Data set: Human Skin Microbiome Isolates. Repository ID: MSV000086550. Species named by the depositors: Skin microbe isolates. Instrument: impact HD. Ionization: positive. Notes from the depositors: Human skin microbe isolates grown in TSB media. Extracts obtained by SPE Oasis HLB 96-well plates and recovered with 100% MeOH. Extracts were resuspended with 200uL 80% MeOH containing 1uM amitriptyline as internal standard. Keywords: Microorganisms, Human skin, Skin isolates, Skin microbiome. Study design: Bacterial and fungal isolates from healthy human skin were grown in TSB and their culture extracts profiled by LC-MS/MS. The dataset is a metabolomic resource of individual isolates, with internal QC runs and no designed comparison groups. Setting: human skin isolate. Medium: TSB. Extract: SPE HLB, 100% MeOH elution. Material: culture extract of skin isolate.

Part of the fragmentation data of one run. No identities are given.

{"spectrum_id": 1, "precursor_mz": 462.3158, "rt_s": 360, "productMz": [115.0085,281.0406,299.0488,333.1546,350.1846,352.2037,459.3560,460.3479,462.3158], "rel": [6,5,8,6,16,9,9,5,100]}

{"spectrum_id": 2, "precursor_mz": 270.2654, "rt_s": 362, "productMz": [88.0447,100.0457,116.0807,144.1144,270.2663], "rel": [13,5,4,5,100]}

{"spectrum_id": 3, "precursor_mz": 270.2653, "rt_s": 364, "productMz": [88.0438,102.0609,130.0991,270.2648], "rel": [11,11,5,100]}

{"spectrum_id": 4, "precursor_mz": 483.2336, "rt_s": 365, "productMz": [142.9144,283.2552,481.2392,481.3071,483.2323], "rel": [100,4,8,5,85]}

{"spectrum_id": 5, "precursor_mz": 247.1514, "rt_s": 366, "productMz": [70.0299,93.0375,98.0302,103.0253,107.0311,120.0533,124.0600,148.0647,154.0511,165.0908], "rel": [6,4,9,10,11,24,100,15,16,8]}

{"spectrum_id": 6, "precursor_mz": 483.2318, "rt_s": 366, "productMz": [142.9144,160.9263,329.2374,481.2429,481.2832,483.2316], "rel": [75,4,6,8,5,100]}

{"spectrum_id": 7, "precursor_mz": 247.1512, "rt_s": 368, "productMz": [103.0228,120.0552,124.0602,125.0620,148.0627,153.0425,154.0505,165.0907,189.0970], "rel": [8,13,100,5,22,4,14,5,4]}

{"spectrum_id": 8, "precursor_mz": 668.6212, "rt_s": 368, "productMz": [140.0451,283.2508,284.2548,309.2716,311.2836,312.2881,668.6182], "rel": [3,100,28,7,86,19,38]}

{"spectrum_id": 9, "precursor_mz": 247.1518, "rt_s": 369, "productMz": [83.0274,98.0334,103.0254,120.0527,124.0598,148.0641,149.0668,154.0504,165.0928,189.0973], "rel": [7,5,5,19,100,20,4,22,16,7]}

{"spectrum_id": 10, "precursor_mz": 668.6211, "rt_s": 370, "productMz": [95.0560,115.0473,283.2509,284.2542,285.2528,309.2663,311.2845,312.2883,668.6223], "rel": [3,3,100,19,3,5,94,22,32]}

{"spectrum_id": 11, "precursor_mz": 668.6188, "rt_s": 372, "productMz": [123.0163,283.2507,284.2563,285.2571,309.2707,311.2834,312.2857,668.6204], "rel": [3,100,23,4,6,84,22,26]}

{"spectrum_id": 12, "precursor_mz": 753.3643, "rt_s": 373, "productMz": [194.9868,360.1844,371.2071,577.5137,578.5164,579.5254,753.3635], "rel": [5,3,1,1,2,3,100]}

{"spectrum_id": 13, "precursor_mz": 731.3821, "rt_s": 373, "productMz": [184.0555,194.9855,211.0643,511.1943,520.2987,521.3121,561.4868,562.4897,644.0119,659.3304,675.3170,676.3560,714.3771,715.3779,716.3886,731.3829], "rel": [2,7,5,2,5,2,1,2,6,2,4,2,7,4,3,100]}

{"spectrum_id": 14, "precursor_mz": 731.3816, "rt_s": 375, "productMz": [115.0088,194.9837,211.0627,520.2988,522.3013,537.4883,644.0107,675.3126,714.3777,715.3752,716.3961,731.3810], "rel": [4,13,2,7,3,2,9,6,10,5,2,100]}

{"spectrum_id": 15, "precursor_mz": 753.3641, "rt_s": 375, "productMz": [184.0523,194.9841,198.9562,360.1875,558.2805,565.5144,579.5287,751.3786,751.4856,753.3659], "rel": [3,6,3,4,3,2,7,3,3,100]}

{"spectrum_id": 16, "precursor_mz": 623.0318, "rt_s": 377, "productMz": [125.9645,287.9361,289.9306,290.9160,291.9264,329.9485,331.9437,333.9399,351.9503,353.9455,373.9573,393.9628,395.9583,413.9708,415.9658,455.9830,457.9788,475.9893,477.9855,540.0043,541.0048,558.0161,623.0317], "rel": [4,6,7,5,5,5,13,4,8,6,5,24,4,14,14,18,6,23,38,100,9,34,96]}

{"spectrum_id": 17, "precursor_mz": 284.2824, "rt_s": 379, "productMz": [71.0503,74.0246,88.0438,97.0344,97.0720,102.0611,107.0540,116.0800,144.1155,228.2210,284.2819], "rel": [2,1,11,2,2,7,2,7,3,1,100]}

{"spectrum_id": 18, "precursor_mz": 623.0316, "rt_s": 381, "productMz": [287.9342,289.9308,290.9150,331.9440,333.9384,351.9520,353.9482,373.9557,393.9640,395.9603,413.9702,415.9666,455.9830,457.9788,475.9900,477.9852,540.0039,541.0057,558.0150,623.0316], "rel": [5,7,4,13,4,10,5,4,25,4,13,14,19,6,22,41,100,11,33,97]}

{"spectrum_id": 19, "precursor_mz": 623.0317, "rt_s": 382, "productMz": [269.9231,289.9324,331.9447,351.9509,353.9491,373.9575,393.9639,395.9600,413.9713,415.9677,455.9832,457.9767,475.9900,477.9856,478.9820,540.0042,541.0078,558.0152,623.0310], "rel": [5,7,11,8,5,4,22,4,15,14,21,6,23,37,4,100,9,35,95]}

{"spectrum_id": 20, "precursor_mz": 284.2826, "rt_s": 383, "productMz": [88.0429,102.0635,116.0799,125.0696,130.0977,144.1164,284.2819], "rel": [11,6,5,3,3,3,100]}

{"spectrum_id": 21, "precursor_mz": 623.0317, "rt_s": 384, "productMz": [269.9230,287.9349,289.9312,290.9153,291.9273,331.9444,333.9386,351.9512,353.9466,373.9552,393.9630,413.9702,415.9664,455.9833,457.9788,475.9907,477.9849,540.0039,541.0058,558.0150,559.0168,623.0315], "rel": [4,4,6,5,5,14,4,10,5,5,27,15,16,23,7,22,38,100,10,35,4,96]}

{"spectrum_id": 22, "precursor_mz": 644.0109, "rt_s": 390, "productMz": [255.2186,256.2216,283.2503,284.2536,311.2864,312.2875,640.5814,641.3995,641.5867,642.4064,644.0190], "rel": [30,7,100,31,30,8,9,8,10,4,12]}

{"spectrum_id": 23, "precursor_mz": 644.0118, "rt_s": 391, "productMz": [255.2195,283.2501,284.2557,311.2822,312.2900,313.2922,640.5909,641.4157,641.5902,642.4190,644.0146], "rel": [35,100,33,37,13,4,19,12,22,6,16]}

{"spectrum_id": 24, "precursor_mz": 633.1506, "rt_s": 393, "productMz": [73.0116,209.1335,211.1236,222.0975,223.0474,224.0461,225.0258,225.0478,227.0314,299.0522,301.0497,302.0518,343.0037,355.0551,356.0622,357.0598,358.0547,359.0345,431.0774,631.4885,633.1508], "rel": [2,1,1,1,2,1,1,2,1,2,2,1,1,1,2,5,1,2,1,1,100]}

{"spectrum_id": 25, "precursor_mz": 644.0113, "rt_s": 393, "productMz": [255.2172,283.2502,284.2524,285.2603,311.2845,312.2847,640.5892,641.4040,641.5786,644.0056], "rel": [32,100,32,4,33,11,9,3,7,6]}

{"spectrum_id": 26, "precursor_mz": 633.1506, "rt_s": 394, "productMz": [223.0463,224.0475,225.0445,226.0293,266.9839,281.0381,284.9982,285.9984,286.9963,299.0458,300.0493,301.0466,302.0471,355.0624,356.0614,357.0607,358.0584,359.0140,360.0220,361.0168,373.0898,631.4520,633.1494], "rel": [3,2,2,2,1,1,2,2,3,2,2,2,1,2,2,6,2,1,1,2,1,1,100]}

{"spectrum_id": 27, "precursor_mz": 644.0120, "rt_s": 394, "productMz": [154.9950,255.2183,256.2189,283.1350,283.2505,284.2544,285.2565,311.2861,312.2820,523.4647,640.5898,641.4073,641.4476,641.6005,642.4221,644.0106], "rel": [4,31,7,3,100,23,5,31,9,3,13,4,3,11,7,4]}

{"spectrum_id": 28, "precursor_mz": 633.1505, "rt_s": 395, "productMz": [223.0468,224.0453,225.0410,226.0262,227.0260,281.0356,283.0305,284.9993,286.9975,299.0493,300.0479,301.0503,355.0597,356.0637,357.0575,358.0531,359.0604,360.0148,361.0176,373.0874,374.0813,630.4084,633.1509], "rel": [3,2,1,2,1,1,1,3,2,3,1,1,3,2,5,1,1,1,2,1,1,1,100]}

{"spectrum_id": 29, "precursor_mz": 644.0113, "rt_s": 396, "productMz": [242.8317,255.2171,256.2205,257.2248,283.2045,283.2510,284.2533,311.2835,312.2848,341.2969,640.5886,641.4045,641.5908,642.3720,642.4222], "rel": [3,35,9,4,4,100,32,32,12,3,11,4,9,4,60]}

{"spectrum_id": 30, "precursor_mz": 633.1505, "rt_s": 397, "productMz": [220.1139,223.0431,329.2372,356.0658,437.1868,631.4062,631.4932,633.1491], "rel": [4,6,6,4,4,4,3,100]}

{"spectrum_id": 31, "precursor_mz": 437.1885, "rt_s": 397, "productMz": [211.1202,229.1355,326.1997,434.2527,437.1893], "rel": [5,11,4,4,100]}

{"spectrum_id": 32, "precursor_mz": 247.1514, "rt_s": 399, "productMz": [83.0273,98.0305,107.0307,108.0329,120.0541,124.0603,125.0635,148.0631,154.0506,165.0917,172.0918], "rel": [4,6,5,2,10,100,8,24,14,9,3]}

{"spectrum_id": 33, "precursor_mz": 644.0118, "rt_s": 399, "productMz": [184.8710,252.0747,255.2178,256.2206,267.1075,283.2506,284.2538,285.2701,311.2845,312.2867,391.2965,640.5885,641.5891,642.4210,644.0027], "rel": [4,3,37,13,4,100,25,4,22,9,3,13,8,69,5]}

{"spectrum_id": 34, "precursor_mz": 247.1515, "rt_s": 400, "productMz": [83.0287,98.0301,107.0319,120.0542,124.0604,125.0623,148.0614,154.0520,165.0921,172.0909,245.1101], "rel": [5,5,6,11,100,9,17,9,12,2,4]}

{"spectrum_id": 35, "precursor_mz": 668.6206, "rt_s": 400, "productMz": [95.0567,283.2508,284.2558,285.2586,309.2684,311.2845,312.2884,313.3001,664.9360,665.4433,665.4965,665.9327,666.6166,668.6197], "rel": [1,100,22,2,4,98,18,1,8,8,1,3,2,25]}

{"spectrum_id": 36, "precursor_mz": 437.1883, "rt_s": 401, "productMz": [184.8660,211.1271,229.1364,303.1089,434.3572,435.2701,437.1883], "rel": [6,5,4,10,4,10,100]}

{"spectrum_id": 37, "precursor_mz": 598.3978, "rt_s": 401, "productMz": [283.2508,299.2461,311.2886,312.3152,595.3689,595.5714,596.6008,598.3959], "rel": [3,4,5,5,4,3,12,100]}

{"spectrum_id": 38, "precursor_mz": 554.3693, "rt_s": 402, "productMz": [123.0910,133.0624,166.0679,183.1268,229.1390,495.2991,550.6308,551.3013,551.3456,551.3914,551.4971,551.6312,552.3648,552.4983,554.3707], "rel": [3,3,3,2,14,3,3,2,2,3,11,7,4,6,100]}

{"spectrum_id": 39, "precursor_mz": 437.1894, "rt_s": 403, "productMz": [229.1412,303.1088,326.1974,437.1876], "rel": [12,4,5,100]}

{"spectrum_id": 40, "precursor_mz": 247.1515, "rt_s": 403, "productMz": [98.0277,107.0303,120.0528,124.0602,125.0598,148.0637,149.0664,154.0514,165.0903,173.0919], "rel": [2,10,12,100,4,22,3,12,8,2]}
